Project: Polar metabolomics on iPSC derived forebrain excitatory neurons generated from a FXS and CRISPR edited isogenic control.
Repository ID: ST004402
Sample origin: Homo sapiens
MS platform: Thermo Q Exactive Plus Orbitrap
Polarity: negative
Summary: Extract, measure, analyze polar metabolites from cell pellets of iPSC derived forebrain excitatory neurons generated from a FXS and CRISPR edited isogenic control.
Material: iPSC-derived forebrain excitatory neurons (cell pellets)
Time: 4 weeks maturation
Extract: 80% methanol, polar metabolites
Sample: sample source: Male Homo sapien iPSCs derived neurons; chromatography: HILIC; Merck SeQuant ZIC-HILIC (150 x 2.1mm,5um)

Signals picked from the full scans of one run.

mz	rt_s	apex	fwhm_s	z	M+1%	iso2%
335.068	355	7.5e4	13	-	-	-
735.273	355	6.7e4	7	-	-	-
154.086	355	6.5e4	68	-	-	-
126.904	355	5.9e4	17	-	-	-
448.180	355	1.6e5	36	-	-	-
117.019	356	2.1e5	6	-	-	-
182.046	356	9.9e4	38	-	-	-
149.054	356	7.6e4	17	-	-	-
153.030	356	6.4e4	56	-	-	-
149.082	356	5.5e4	6	-	-	-
129.018	356	5.3e4	16	-	-	-
126.055	356	5.2e4	29	-	-	-
182.056	356	5.0e4	7	-	-	-
168.041	356	4.9e4	14	-	-	-
513.147	356	4.6e4	29	1	26	-
655.200	356	4.2e4	11	-	-	-
131.060	356	3.8e4	7	-	-	-
280.095	356	3.8e4	10	-	-	-
500.171	357	3.6e4	13	-	-	-
118.050	358	2.1e5	16	-	-	-
143.035	358	9.2e4	23	-	-	-
197.082	358	8.4e4	17	-	-	-
757.254	358	8.2e4	13	-	-	-
516.224	358	6.7e4	10	1	31	-
119.043	358	6.5e4	14	-	-	-
244.084	358	6.2e4	10	-	-	-
192.077	358	4.6e4	13	-	-	-
278.116	358	4.2e4	33	-	-	-
199.098	358	4.2e4	13	-	-	-
519.154	358	3.9e4	13	-	-	-
224.057	358	3.6e4	11	-	-	-
192.066	358	3.3e4	9	-	-	-
419.043	358	4.0e4	9	-	-	-
654.197	359	1.5e5	7	-	-	-
429.119	359	8.1e4	10	-	-	-
299.066	359	5.8e4	22	-	-	-
165.074	359	4.2e4	6	-	-	-
449.183	359	3.9e4	36	-	-	-
123.066	359	3.8e4	7	-	-	-
236.094	359	3.4e4	16	-	-	-
